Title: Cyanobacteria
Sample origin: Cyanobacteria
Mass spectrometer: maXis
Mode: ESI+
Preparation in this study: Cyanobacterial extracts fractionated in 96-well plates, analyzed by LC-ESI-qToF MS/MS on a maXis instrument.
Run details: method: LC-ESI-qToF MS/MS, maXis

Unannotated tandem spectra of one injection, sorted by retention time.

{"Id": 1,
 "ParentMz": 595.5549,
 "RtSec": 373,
 "peaks": [[335.125, 100], [333.203, 86], [337.237, 31], [334.198, 23], [301.137, 23], [547.268, 20], [230.114, 18], [129.066, 18], [331.185, 18], [338.237, 18], [519.380, 18], [227.117, 17], [334.235, 16], [329.205, 16], [259.119, 16], [332.886, 16], [333.239, 16], [566.669, 16], [307.140, 15], [511.268, 15], [340.190, 15], [388.800, 15], [509.276, 15], [200.113, 15], [324.256, 15], [343.235, 15], [321.261, 14], [231.102, 14]]}

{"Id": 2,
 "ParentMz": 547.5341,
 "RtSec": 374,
 "peaks": [[285.182, 100], [286.184, 19], [303.190, 13]]}

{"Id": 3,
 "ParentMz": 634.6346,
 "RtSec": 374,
 "peaks": [[286.183, 100], [285.181, 83], [618.432, 63], [375.209, 53], [371.252, 51], [183.113, 48], [270.070, 46], [163.111, 44], [372.253, 42], [235.078, 40], [375.242, 40], [121.061, 39], [177.116, 39], [253.078, 38], [430.927, 38], [449.195, 38], [135.077, 37], [233.123, 36], [275.112, 36], [403.227, 36], [178.176, 34], [288.204, 34], [291.232, 34], [318.212, 34], [122.066, 33], [231.195, 33], [299.193, 33], [357.156, 33]]}

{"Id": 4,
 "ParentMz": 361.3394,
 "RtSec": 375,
 "peaks": [[359.220, 100], [285.183, 81], [245.114, 40], [341.202, 27], [231.102, 26], [191.068, 25], [217.113, 23], [331.852, 21], [331.218, 18], [161.133, 17], [174.065, 16], [113.057, 15], [193.080, 15], [216.105, 15], [303.193, 15], [169.103, 15], [323.207, 14], [159.043, 14], [103.984, 13], [119.082, 13], [161.077, 13], [147.005, 13], [147.084, 13], [173.048, 13], [111.008, 13], [233.109, 13], [333.235, 13], [187.067, 12]]}

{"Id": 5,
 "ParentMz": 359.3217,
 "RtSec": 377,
 "peaks": [[341.204, 100], [216.105, 78], [245.108, 77], [257.109, 70], [301.141, 55], [191.065, 55], [342.209, 40], [271.248, 36], [187.067, 32], [357.197, 32], [133.059, 31], [285.135, 30], [231.096, 30], [274.187, 30], [157.099, 28], [185.081, 28], [287.144, 28], [217.113, 27], [273.142, 27], [194.124, 27], [271.126, 26], [322.292, 26], [147.113, 26], [177.129, 26], [233.059, 26], [313.209, 26], [343.214, 26], [183.137, 25]]}

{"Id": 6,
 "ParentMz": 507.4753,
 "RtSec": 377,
 "peaks": [[505.364, 100], [421.224, 79], [243.122, 78], [426.243, 78], [303.140, 76], [505.331, 76], [468.794, 69], [205.083, 67], [127.040, 64], [139.072, 64], [347.235, 63], [469.232, 63], [239.069, 61], [262.118, 60], [319.796, 60], [460.169, 60], [287.775, 58], [367.220, 58], [504.269, 55], [239.094, 54], [338.240, 54], [281.244, 52], [290.132, 52], [411.321, 52]]}

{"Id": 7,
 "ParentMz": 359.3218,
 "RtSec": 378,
 "peaks": [[257.111, 100], [341.204, 64], [245.114, 54], [215.106, 36], [357.199, 33], [301.140, 28], [342.211, 27], [353.195, 25], [209.068, 22], [216.104, 22], [233.110, 22], [109.102, 21], [137.108, 21], [256.132, 21], [357.313, 21], [246.128, 21], [235.169, 20], [288.146, 20], [171.122, 20], [321.193, 20], [116.993, 20], [56.925, 19], [85.959, 19], [274.191, 19], [353.244, 19], [247.084, 18], [97.012, 18], [171.098, 18]]}

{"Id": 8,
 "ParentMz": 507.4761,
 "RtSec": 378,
 "peaks": [[259.115, 100], [387.462, 72], [347.227, 68], [473.335, 67], [437.245, 65], [181.029, 62], [389.195, 62], [422.231, 62], [243.051, 61], [111.039, 58], [415.232, 57], [340.028, 54], [437.306, 52], [228.141, 51], [308.928, 49], [469.288, 49], [233.123, 48], [275.105, 48], [421.234, 47], [475.259, 47], [156.073, 46], [217.107, 46], [243.113, 46], [335.220, 46], [285.098, 44], [349.191, 44], [359.210, 33], [505.337, 32]]}

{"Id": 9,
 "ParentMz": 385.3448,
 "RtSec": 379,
 "peaks": [[383.207, 100], [130.024, 52], [309.194, 47], [329.215, 46], [202.022, 44], [256.062, 44], [383.120, 44], [307.224, 43], [111.079, 40], [315.184, 39], [177.113, 36], [290.065, 34], [223.051, 34], [100.961, 33], [142.084, 33], [209.033, 33], [225.184, 32], [323.189, 32], [329.139, 30], [344.231, 29], [352.202, 29], [271.110, 21]]}

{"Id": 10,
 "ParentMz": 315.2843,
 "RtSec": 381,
 "peaks": [[313.208, 100], [279.231, 77], [183.137, 46], [139.111, 32], [275.098, 30], [189.133, 29], [136.115, 29], [181.099, 29], [255.149, 27], [295.187, 26], [239.183, 26], [219.175, 25], [135.114, 24], [278.229, 24], [295.104, 24], [231.973, 23], [293.122, 23], [105.066, 23], [132.994, 22], [165.121, 22], [273.955, 22], [313.325, 22], [281.194, 22], [167.173, 21], [169.077, 21], [126.061, 21], [141.125, 21], [244.819, 21]]}

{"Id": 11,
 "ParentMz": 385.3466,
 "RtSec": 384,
 "peaks": [[323.197, 100], [324.198, 32], [341.207, 24], [383.216, 16], [343.222, 14], [317.202, 10], [351.252, 9], [344.224, 9], [261.088, 9], [342.211, 9], [383.165, 8], [335.347, 7], [225.122, 6], [326.216, 6], [306.195, 6], [165.170, 6], [191.143, 6], [324.240, 6], [383.005, 6], [211.064, 6], [238.079, 6], [193.074, 5], [229.081, 5], [255.209, 5], [295.128, 5], [301.217, 5], [366.830, 5], [155.968, 5]]}

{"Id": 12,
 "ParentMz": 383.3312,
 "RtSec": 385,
 "peaks": [[323.198, 100], [324.201, 21], [341.207, 11], [325.202, 7], [279.154, 6], [280.157, 5], [295.125, 5], [254.123, 4]]}

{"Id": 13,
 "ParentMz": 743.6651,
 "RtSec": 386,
 "peaks": [[383.218, 100], [323.197, 43], [384.222, 22], [324.201, 20], [295.135, 9], [341.203, 8], [335.190, 7], [385.222, 7], [68.952, 6], [317.175, 5], [325.203, 5], [154.140, 5], [375.257, 5], [377.241, 5], [387.206, 5], [378.235, 5], [381.246, 5], [206.964, 5], [320.083, 5], [344.222, 5], [227.134, 4], [337.164, 4], [382.235, 4], [432.810, 4], [213.166, 4], [353.262, 4], [386.238, 4], [171.106, 4]]}

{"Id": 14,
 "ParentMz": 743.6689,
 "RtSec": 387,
 "peaks": [[323.197, 100], [383.218, 97], [384.222, 30], [324.201, 21], [385.231, 13], [342.212, 13], [325.202, 11], [341.206, 9], [226.954, 8], [215.184, 6], [541.791, 5], [188.094, 5], [388.252, 4], [544.220, 4], [386.230, 4], [399.223, 4], [255.883, 4], [141.068, 4]]}

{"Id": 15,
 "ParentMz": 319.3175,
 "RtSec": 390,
 "peaks": [[105.072, 100], [180.069, 91], [255.174, 89], [283.189, 81], [216.921, 75], [231.109, 75], [289.214, 73], [177.117, 71], [181.053, 71], [247.086, 71], [283.319, 68], [239.900, 67], [189.119, 65], [161.129, 63], [152.838, 62], [183.142, 59], [227.137, 56], [303.232, 56], [317.206, 51]]}

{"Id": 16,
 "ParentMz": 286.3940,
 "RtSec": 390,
 "peaks": [[133.094, 100], [271.211, 68], [243.090, 59], [269.157, 59], [96.087, 51], [191.143, 50], [220.934, 50], [141.960, 47], [210.982, 47], [231.149, 46], [163.148, 43], [207.186, 43], [113.961, 42], [157.101, 42], [257.040, 42], [267.235, 40]]}

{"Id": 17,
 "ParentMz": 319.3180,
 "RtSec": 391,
 "peaks": [[180.067, 100], [229.072, 93], [289.214, 78], [211.064, 66], [150.051, 66], [273.184, 60], [317.209, 59], [303.222, 58], [303.967, 53], [230.085, 47], [256.109, 46], [143.087, 45], [172.091, 45], [269.214, 45], [244.128, 42], [257.116, 42], [143.053, 42], [169.154, 42], [255.136, 42], [176.039, 41], [217.145, 41], [171.136, 40], [219.134, 40], [297.241, 40], [163.146, 38], [179.088, 38], [261.171, 38], [274.185, 38]]}

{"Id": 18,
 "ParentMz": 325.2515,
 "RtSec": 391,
 "peaks": [[323.218, 100], [199.044, 15], [305.249, 14], [147.116, 14], [180.064, 14], [173.058, 14], [211.066, 13], [211.106, 13], [277.214, 13], [264.245, 12], [182.066, 12], [218.113, 12], [231.113, 12], [267.205, 12], [269.899, 12], [283.122, 12], [284.131, 12], [285.289, 12], [247.084, 11], [286.305, 11], [231.206, 11], [173.137, 11], [157.100, 10], [255.076, 10], [151.107, 10], [198.077, 10], [256.033, 9], [285.178, 9]]}

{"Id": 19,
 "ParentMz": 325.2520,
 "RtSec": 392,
 "peaks": [[323.219, 100], [197.078, 25], [180.069, 18], [286.310, 14], [241.183, 10], [171.064, 10], [193.051, 9], [283.179, 9], [267.208, 8], [181.074, 8], [224.151, 8], [181.047, 8], [291.190, 8], [206.126, 7], [303.277, 7], [167.088, 7], [215.173, 7], [283.122, 7], [184.099, 7], [165.057, 7], [225.125, 7], [284.036, 7], [319.358, 7], [159.145, 6], [221.088, 6], [323.145, 6], [167.036, 6], [251.093, 6]]}

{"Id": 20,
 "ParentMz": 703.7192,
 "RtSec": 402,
 "peaks": [[363.249, 100], [364.254, 26], [95.089, 12], [387.254, 10], [226.952, 10], [385.176, 9], [321.968, 9], [701.387, 9], [447.161, 9], [343.236, 9], [384.239, 8], [385.938, 8], [419.188, 8], [365.165, 8], [382.218, 8], [158.022, 8], [581.155, 8], [594.788, 8], [657.438, 8], [209.162, 7], [362.929, 7], [331.151, 7], [334.203, 7], [357.195, 7], [359.227, 7], [619.456, 7], [661.403, 7], [264.124, 7]]}

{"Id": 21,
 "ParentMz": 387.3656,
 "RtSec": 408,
 "peaks": [[385.292, 100], [315.173, 31], [258.156, 28], [230.915, 22], [111.139, 22], [241.117, 21], [385.233, 21], [311.224, 20], [372.226, 20], [281.119, 20], [313.161, 20], [369.259, 20], [232.183, 19], [290.123, 19], [290.174, 18], [145.956, 17], [215.157, 17], [285.018, 17], [324.329, 17], [354.653, 17], [242.138, 16], [316.185, 16], [339.002, 16], [311.090, 16], [320.011, 15], [285.156, 15], [385.178, 15], [351.314, 15]]}

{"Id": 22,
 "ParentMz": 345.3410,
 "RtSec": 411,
 "peaks": [[169.104, 100], [329.253, 95], [343.222, 94], [199.150, 83], [327.936, 62], [161.136, 53], [171.126, 52], [209.124, 52], [105.070, 51], [167.085, 51], [123.118, 50], [269.205, 48], [129.074, 45], [133.067, 45], [165.153, 45], [205.118, 45], [229.195, 45], [244.939, 44], [231.166, 43], [147.078, 42], [173.136, 42], [179.138, 42], [201.123, 42], [286.303, 41], [209.104, 38], [286.937, 38], [131.078, 37], [252.200, 37]]}

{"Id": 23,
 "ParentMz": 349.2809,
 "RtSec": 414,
 "peaks": [[305.210, 100], [262.219, 84], [347.219, 70], [271.925, 65], [151.099, 62], [233.152, 56], [311.877, 55], [222.085, 54], [109.064, 53], [279.962, 52], [149.094, 50], [131.997, 49], [120.086, 48], [175.107, 47], [225.185, 47], [259.131, 47], [217.105, 46], [269.842, 46], [107.082, 45], [234.929, 45], [270.319, 45], [307.159, 45], [331.259, 45], [309.202, 44], [347.121, 44], [161.196, 43], [163.105, 43], [249.226, 43]]}

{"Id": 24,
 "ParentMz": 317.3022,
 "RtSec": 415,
 "peaks": [[315.226, 100], [315.184, 18], [133.102, 15], [176.115, 14], [234.887, 14], [171.121, 14], [277.207, 13], [296.938, 13], [125.095, 13], [268.905, 13], [141.065, 12], [171.069, 12], [101.870, 12], [253.181, 12], [240.016, 12], [249.067, 11], [254.192, 11], [297.888, 11], [105.064, 11], [245.216, 11], [261.222, 11], [315.115, 11], [297.298, 10], [140.919, 10], [296.040, 10]]}

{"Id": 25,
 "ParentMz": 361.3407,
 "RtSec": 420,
 "peaks": [[359.219, 100], [358.257, 9], [133.100, 8], [149.054, 8], [287.039, 8], [178.130, 7], [255.221, 7], [332.231, 7], [155.082, 7], [242.817, 6], [173.136, 6], [109.066, 6], [226.946, 6], [259.076, 6], [145.102, 6], [247.127, 6], [265.202, 6], [232.891, 5], [344.266, 5], [286.314, 5], [359.166, 5], [191.069, 5], [283.202, 5], [193.104, 5], [244.871, 5], [175.108, 5], [353.714, 5], [201.804, 5]]}

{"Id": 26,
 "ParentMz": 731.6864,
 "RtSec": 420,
 "peaks": [[377.229, 100], [361.234, 26], [378.231, 18], [362.236, 16], [376.261, 14], [728.467, 11], [393.211, 9], [375.245, 9], [133.083, 7], [403.241, 7], [422.283, 7], [151.082, 7], [379.239, 6], [397.234, 6], [226.957, 6], [343.255, 6], [499.849, 6], [729.476, 6], [676.953, 6], [256.068, 6], [279.165, 6], [380.238, 6], [475.830, 6], [221.129, 6], [315.094, 6], [384.791, 6], [392.104, 5], [297.923, 5]]}

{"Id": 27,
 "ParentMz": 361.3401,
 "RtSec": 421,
 "peaks": [[359.220, 100]]}

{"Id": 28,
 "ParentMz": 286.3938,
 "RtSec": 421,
 "peaks": [[284.330, 100], [267.213, 34], [270.187, 26], [172.128, 25], [144.103, 25], [220.939, 23], [147.122, 20], [183.142, 20], [184.042, 20], [189.167, 20], [123.119, 20], [182.109, 20], [169.095, 19], [227.183, 19], [117.088, 19], [284.154, 19], [177.123, 18], [215.059, 18], [241.082, 18], [268.219, 18], [268.297, 18], [249.175, 17], [170.106, 17], [181.096, 17], [175.148, 16], [284.289, 14]]}

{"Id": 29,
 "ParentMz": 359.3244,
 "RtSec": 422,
 "peaks": [[357.206, 100], [202.082, 78], [259.035, 77], [226.955, 70], [287.040, 70], [285.905, 69], [312.371, 69], [309.110, 65], [187.037, 62], [119.084, 60], [183.980, 58], [288.957, 58], [194.923, 56], [232.012, 56], [245.972, 56], [155.100, 55], [277.102, 55], [357.140, 55], [168.971, 53], [257.194, 53], [281.203, 53], [283.253, 53], [284.326, 53], [302.312, 53], [357.249, 53], [97.878, 52], [169.080, 52], [196.085, 52]]}

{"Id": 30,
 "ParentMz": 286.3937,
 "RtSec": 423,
 "peaks": [[284.329, 100], [214.173, 20], [121.101, 17], [250.927, 17], [111.121, 17], [119.088, 17], [183.115, 17], [113.137, 16], [242.192, 16], [66.089, 16], [174.128, 16], [146.005, 15], [153.122, 15], [189.166, 14], [155.048, 14], [179.179, 14], [244.172, 14], [260.115, 14], [243.215, 14], [284.222, 14], [190.169, 13], [254.111, 13], [257.242, 13], [131.959, 13], [211.153, 13], [241.156, 13], [269.220, 13], [284.253, 13]]}

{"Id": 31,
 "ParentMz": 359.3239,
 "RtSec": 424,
 "peaks": [[357.249, 100], [133.070, 71], [331.192, 65], [232.109, 63], [149.098, 59], [307.167, 59], [290.254, 58], [115.054, 54], [220.940, 54], [305.089, 53], [355.713, 53], [222.071, 49], [283.199, 49], [311.907, 49], [231.031, 48], [317.189, 47], [318.921, 46], [199.912, 44], [241.753, 43], [245.111, 43], [357.188, 43], [155.102, 42], [243.209, 42], [290.213, 42], [123.081, 41], [176.010, 41], [301.144, 41], [137.098, 40]]}

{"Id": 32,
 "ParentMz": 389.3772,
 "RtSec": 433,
 "peaks": [[305.239, 100], [228.030, 88], [153.903, 86], [387.268, 86], [134.064, 81], [277.106, 81], [258.322, 78], [263.086, 78], [109.098, 76], [151.071, 76], [387.690, 76], [374.231, 71], [223.144, 67], [254.210, 66], [371.226, 66], [156.096, 64], [273.225, 64], [300.189, 64], [387.193, 64], [330.238, 60], [369.160, 57]]}

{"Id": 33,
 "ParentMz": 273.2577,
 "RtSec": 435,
 "peaks": [[230.221, 100], [212.209, 45], [194.194, 41], [193.191, 38], [266.209, 34], [135.001, 34], [231.217, 33], [233.941, 33], [271.256, 32], [121.066, 30], [110.102, 29], [96.092, 28], [257.191, 26], [271.118, 26], [193.089, 25], [124.121, 24], [140.104, 24], [160.126, 24], [176.976, 24], [203.130, 24], [128.062, 24], [271.203, 23], [117.932, 23], [139.070, 23], [230.192, 23], [154.160, 22], [158.958, 22], [171.086, 22]]}

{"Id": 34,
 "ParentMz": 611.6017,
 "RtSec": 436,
 "peaks": [[361.234, 100], [362.236, 20], [273.179, 19], [362.299, 5], [363.241, 4]]}

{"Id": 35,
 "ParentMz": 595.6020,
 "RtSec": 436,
 "peaks": [[345.238, 100], [273.179, 51], [346.243, 35], [529.358, 19], [303.183, 16], [285.134, 15], [283.132, 14], [342.165, 13], [319.159, 13], [185.011, 12], [344.220, 12], [361.225, 12], [552.357, 12], [530.372, 12], [569.388, 11], [151.017, 10], [346.298, 10], [353.178, 10], [345.118, 9], [377.216, 9], [155.083, 9], [258.290, 9], [328.253, 9], [528.374, 9], [217.125, 8], [321.195, 8], [172.987, 8], [283.984, 8]]}

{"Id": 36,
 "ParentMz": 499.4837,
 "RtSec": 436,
 "peaks": [[273.179, 100], [361.232, 17], [274.184, 15], [371.296, 9], [267.164, 9], [380.301, 6], [275.181, 5], [183.996, 4], [268.168, 4]]}

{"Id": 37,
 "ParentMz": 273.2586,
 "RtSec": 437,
 "peaks": [[229.215, 100], [230.224, 71], [194.202, 68], [271.318, 59], [195.208, 39], [109.098, 38], [212.233, 33], [47.922, 32], [266.210, 32], [95.082, 30], [149.063, 30], [171.120, 30], [267.162, 30], [270.244, 29], [271.082, 29], [212.202, 28], [83.934, 28], [155.088, 28], [247.226, 26], [193.200, 24], [248.232, 20]]}

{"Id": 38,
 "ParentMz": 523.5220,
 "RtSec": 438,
 "peaks": [[273.179, 100], [274.180, 18], [183.202, 9], [271.124, 7], [306.221, 6], [521.329, 6], [517.398, 6], [519.380, 6], [334.254, 6], [380.799, 5], [108.080, 5], [386.180, 5], [212.210, 5], [504.308, 5], [513.430, 5], [241.123, 5], [417.231, 4], [488.279, 4], [275.195, 4], [279.227, 4], [364.712, 4], [416.317, 4], [302.220, 4], [390.229, 4], [227.079, 4], [274.255, 4], [291.197, 4], [503.301, 4]]}

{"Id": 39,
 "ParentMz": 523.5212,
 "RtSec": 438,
 "peaks": [[273.178, 100], [521.321, 13], [274.184, 9], [269.188, 7], [133.084, 7], [271.069, 7], [303.168, 6], [413.897, 6], [343.025, 6], [166.095, 6], [371.296, 6], [496.969, 6], [521.418, 6], [174.097, 6], [179.099, 6], [267.152, 6], [137.136, 6], [305.250, 6], [514.382, 6], [295.725, 5], [348.263, 5], [314.214, 5], [227.958, 5], [346.235, 5], [410.173, 5], [439.148, 5], [449.253, 5]]}

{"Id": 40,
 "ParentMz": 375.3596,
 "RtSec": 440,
 "peaks": [[353.161, 100], [249.080, 98], [366.179, 84], [372.753, 76], [311.145, 72], [146.980, 70], [357.208, 70], [373.230, 69], [139.107, 67], [242.924, 67], [179.987, 66], [181.943, 66], [301.127, 66], [328.248, 66], [330.842, 66], [193.005, 63], [293.098, 61], [310.224, 61], [201.161, 60], [298.350, 60], [311.121, 60], [371.171, 60], [178.976, 58], [337.205, 58], [162.014, 57], [307.251, 57], [213.164, 55], [306.039, 55]]}

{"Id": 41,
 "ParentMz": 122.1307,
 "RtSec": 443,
 "peaks": [[106.064, 100], [104.007, 43], [107.071, 39], [120.080, 34], [105.950, 31], [108.065, 28], [115.069, 26]]}

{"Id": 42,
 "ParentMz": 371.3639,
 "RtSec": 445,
 "peaks": [[369.247, 100], [369.296, 58], [368.225, 45], [329.240, 36], [226.955, 34], [241.091, 28], [324.363, 26], [304.898, 26], [163.153, 25], [322.681, 25], [268.264, 25], [255.085, 23], [340.945, 22], [357.211, 22], [306.902, 21], [342.235, 21], [176.060, 20], [211.139, 20], [227.128, 20], [345.202, 20], [348.162, 20], [191.144, 19], [295.162, 19]]}

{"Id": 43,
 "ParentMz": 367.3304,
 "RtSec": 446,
 "peaks": [[365.265, 100], [163.118, 66], [233.074, 66], [283.126, 58], [325.212, 58], [160.110, 56], [345.179, 56], [249.136, 53], [244.900, 50], [349.313, 50], [178.136, 49], [365.319, 49], [301.209, 48], [342.177, 48], [327.189, 45], [327.228, 45], [340.975, 45], [266.257, 44], [285.101, 44]]}

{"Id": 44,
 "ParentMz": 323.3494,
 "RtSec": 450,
 "peaks": [[219.175, 100], [102.980, 92], [293.176, 88], [307.260, 88], [321.239, 84], [131.088, 83], [237.184, 80], [129.100, 78], [277.178, 77], [281.061, 77], [277.208, 75], [155.951, 73], [179.144, 73], [305.235, 73], [153.161, 72], [275.208, 72], [135.116, 70], [242.889, 70], [247.197, 69], [263.217, 69], [263.941, 69], [285.277, 69], [151.109, 67], [209.154, 67], [229.193, 67], [231.170, 67], [286.315, 67], [203.152, 66]]}

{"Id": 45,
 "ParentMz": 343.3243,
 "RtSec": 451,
 "peaks": [[196.116, 100], [341.199, 93], [341.253, 85], [340.673, 64], [197.048, 60], [280.007, 60], [175.114, 56], [341.033, 55], [256.941, 49], [305.255, 49], [127.086, 47], [107.085, 46], [119.081, 44], [267.219, 44], [133.084, 42], [180.133, 42], [324.173, 42], [199.089, 41], [153.831, 40], [108.090, 39], [201.160, 39], [268.212, 37], [340.218, 37], [119.044, 36], [264.229, 36], [175.032, 36], [137.131, 35], [148.126, 35]]}

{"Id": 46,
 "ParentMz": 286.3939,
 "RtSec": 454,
 "peaks": [[189.161, 100], [269.225, 60], [220.931, 58], [284.293, 54], [211.878, 47], [212.148, 43], [253.211, 41], [145.107, 39], [224.091, 38], [183.074, 37], [218.936, 37], [238.220, 37], [247.086, 36], [229.079, 36], [137.098, 35], [239.028, 35], [105.066, 34], [176.152, 34], [128.059, 33], [218.898, 33], [207.172, 32], [125.096, 31], [219.048, 31], [185.128, 30], [139.132, 29], [284.140, 29], [242.839, 29], [141.162, 28]]}

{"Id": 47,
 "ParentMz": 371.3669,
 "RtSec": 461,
 "peaks": [[309.217, 100], [310.217, 29], [369.234, 23], [145.096, 14], [210.114, 11], [164.966, 10], [266.986, 10], [200.183, 10], [118.075, 9], [127.110, 9], [215.175, 9], [270.233, 9], [311.943, 9], [367.784, 9], [313.156, 9], [285.005, 8], [344.212, 8], [157.100, 8], [268.209, 8], [297.681, 8], [364.157, 8], [144.981, 8], [335.246, 8], [91.054, 8], [185.130, 8], [226.174, 8], [147.116, 7], [213.156, 7]]}

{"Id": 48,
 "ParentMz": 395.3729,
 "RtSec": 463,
 "peaks": [[393.207, 100], [320.199, 59], [154.072, 55], [375.289, 54], [395.374, 53], [115.021, 52], [185.130, 51], [101.890, 48], [303.684, 48], [267.167, 47], [179.087, 45], [303.199, 45], [133.085, 44], [317.247, 44], [350.270, 38]]}

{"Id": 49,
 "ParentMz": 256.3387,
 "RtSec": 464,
 "peaks": [[72.951, 100], [239.147, 100], [213.930, 95], [150.104, 93], [151.108, 93], [173.127, 93], [205.192, 89], [214.227, 86], [254.131, 84], [199.146, 80]]}

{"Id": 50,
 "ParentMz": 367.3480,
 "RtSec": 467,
 "peaks": [[349.294, 100], [365.222, 83], [319.225, 80], [325.213, 79], [242.884, 64], [172.173, 58], [281.111, 58], [333.296, 57], [350.268, 57], [287.276, 56], [224.919, 54], [311.202, 54], [301.145, 53], [312.896, 51], [141.955, 49], [324.002, 49], [340.028, 49], [331.262, 48], [133.080, 47], [324.217, 47], [329.197, 47], [220.935, 46], [237.182, 46], [272.167, 46], [302.205, 46], [320.234, 46], [233.145, 45], [257.884, 45]]}

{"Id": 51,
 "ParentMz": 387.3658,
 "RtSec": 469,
 "peaks": [[385.297, 100], [385.228, 83], [313.255, 62], [376.223, 57], [353.242, 55], [274.048, 54], [287.199, 54], [137.088, 53], [199.135, 53], [219.168, 53], [338.178, 53], [184.124, 51], [385.159, 48], [143.114, 47], [373.292, 47], [371.223, 46], [309.922, 45], [313.903, 45], [385.189, 45], [354.242, 44], [154.084, 43], [278.877, 43], [306.241, 43], [341.130, 43], [245.056, 41], [279.223, 41], [348.909, 41], [384.199, 41]]}
